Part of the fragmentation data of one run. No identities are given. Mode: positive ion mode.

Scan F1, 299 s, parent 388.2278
MZ,relative abundance
388.227,100
374.212,88
372.232,84
218.099,83
356.206,68
152.054,65
143.086,60
105.070,49
139.056,49
131.085,45

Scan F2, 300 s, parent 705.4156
MZ,relative abundance
268.191,100
381.276,92
240.194,20
358.234,20
621.451,16
134.095,15
437.194,12
438.206,10
496.314,9
643.263,9

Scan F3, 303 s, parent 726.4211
MZ,relative abundance
437.194,100
358.238,64
359.242,35
514.324,30
706.426,28
705.425,26
134.095,24
135.098,23
438.197,22
151.148,18

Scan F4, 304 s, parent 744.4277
MZ,relative abundance
744.430,100
437.194,8
380.220,4
423.260,3
316.159,3
397.186,3
438.192,3
387.205,3
380.700,2
424.267,2

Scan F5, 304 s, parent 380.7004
MZ,relative abundance
380.701,100
121.065,27
284.150,9
332.124,8
139.077,7
370.199,7
203.085,7
171.060,6
236.081,6
360.958,6

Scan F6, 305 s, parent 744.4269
MZ,relative abundance
744.431,100
397.184,5
437.191,4
423.265,4
469.270,3
387.200,3
438.198,2
424.269,2
508.327,2
381.206,2

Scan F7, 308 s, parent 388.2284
MZ,relative abundance
386.229,100
388.230,48
357.205,24
358.187,19
177.128,18
246.108,15
383.180,15
106.077,14
151.027,14
107.085,14

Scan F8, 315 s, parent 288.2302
MZ,relative abundance
288.231,100
117.070,54
131.085,14
105.070,14
173.132,10
118.073,10
176.147,9
115.058,9
127.155,8
190.166,8

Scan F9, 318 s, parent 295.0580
MZ,relative abundance
295.059,100
267.066,28
239.069,22
135.041,17
161.024,17
249.052,13
211.073,11
155.086,11
293.205,9
105.070,9

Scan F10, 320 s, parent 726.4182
MZ,relative abundance
726.415,100
335.212,13
724.487,12
405.240,10
478.355,9
179.986,8
381.274,8
316.162,6
515.335,6
358.237,5

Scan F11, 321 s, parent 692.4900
MZ,relative abundance
250.178,100
363.265,25
222.186,16
690.429,16
603.448,12
319.216,11
555.813,9
689.412,9
437.264,8
476.358,8

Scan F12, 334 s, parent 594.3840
MZ,relative abundance
328.223,100
329.227,27
291.194,14
538.250,11
104.061,9
577.094,8
289.146,8
470.654,8
337.181,7
400.199,6

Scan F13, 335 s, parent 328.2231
MZ,relative abundance
328.225,100
289.153,13
290.151,9
309.168,8
255.172,6
297.169,5

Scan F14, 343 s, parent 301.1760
MZ,relative abundance
301.176,100
279.088,16
261.087,8
208.069,8
297.110,6
299.145,5
174.148,5
237.207,4
299.103,4
109.098,4

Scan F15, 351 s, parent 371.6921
MZ,relative abundance
342.225,100
105.072,73
371.692,58
151.053,43
167.077,42
131.080,41
147.082,41
284.231,41
343.164,41
218.096,41

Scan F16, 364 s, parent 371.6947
MZ,relative abundance
371.694,100
342.231,90
105.072,53
261.167,40
140.053,39
285.344,36
219.788,33
311.139,30
119.086,28
143.085,28

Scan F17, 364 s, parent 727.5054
MZ,relative abundance
727.503,100
250.177,19
724.496,15
397.191,12
725.484,11
415.161,11
387.202,10
558.601,9
374.158,9
581.266,8

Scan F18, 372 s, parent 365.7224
MZ,relative abundance
365.725,100
363.236,68
337.181,23
224.163,21
143.055,13
362.236,13
267.172,11
288.183,11
341.154,10
119.087,10

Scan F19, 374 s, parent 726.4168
MZ,relative abundance
726.419,100
387.203,15
397.184,10
362.210,8
487.886,7
499.174,7
532.152,7
309.126,6
270.783,6
545.331,6

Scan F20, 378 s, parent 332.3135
MZ,relative abundance
289.154,100
290.156,18
332.315,15
291.157,6
307.161,5

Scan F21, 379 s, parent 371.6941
MZ,relative abundance
371.697,100
340.207,15
121.063,14
342.232,12
134.094,11
147.117,9
228.075,8
257.197,8
333.997,7
338.087,7

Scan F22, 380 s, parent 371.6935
MZ,relative abundance
371.696,100
121.064,22
340.209,10
285.160,10
119.085,10
205.091,8
284.146,8
354.182,8
342.217,7
329.260,7

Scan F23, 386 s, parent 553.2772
MZ,relative abundance
553.282,100
412.280,32
421.235,12
465.227,11
187.115,10
494.270,9
186.113,8
413.289,8
422.251,8
551.353,7

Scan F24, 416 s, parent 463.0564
MZ,relative abundance
219.094,100
134.096,69
179.003,66
242.975,45
244.971,38
180.997,38
144.034,23
246.967,22
206.999,19
143.024,18

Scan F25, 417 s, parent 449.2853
MZ,relative abundance
449.288,100
413.104,5
337.160,4
188.052,4
215.091,3
372.203,3
404.234,3
244.978,2
186.088,2
421.247,2

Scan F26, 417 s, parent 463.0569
MZ,relative abundance
219.095,100
134.097,45
242.974,40
179.001,34
143.024,29
244.969,27
206.996,25
181.000,21
188.054,17
220.096,13

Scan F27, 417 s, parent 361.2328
MZ,relative abundance
361.234,100
341.238,7
287.765,5
332.206,5
301.184,5
117.029,5
141.066,5
153.055,4
139.046,4
359.212,4

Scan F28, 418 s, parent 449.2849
MZ,relative abundance
449.287,100
404.218,11
188.052,7
208.075,5
242.971,5
406.220,5
143.022,5
421.260,5
219.096,5
186.083,4

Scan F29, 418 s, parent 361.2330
MZ,relative abundance
361.235,100
359.217,9
299.201,8
197.199,8
240.197,6
294.682,6
290.288,6
294.283,6
165.072,4
317.084,4

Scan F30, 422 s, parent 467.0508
MZ,relative abundance
219.095,100
246.966,76
134.096,74
220.096,56
180.998,38
145.023,34
208.994,33
221.090,31
465.058,22
210.993,22

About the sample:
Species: Cyanobacteria
Instrument: maXis
Preparation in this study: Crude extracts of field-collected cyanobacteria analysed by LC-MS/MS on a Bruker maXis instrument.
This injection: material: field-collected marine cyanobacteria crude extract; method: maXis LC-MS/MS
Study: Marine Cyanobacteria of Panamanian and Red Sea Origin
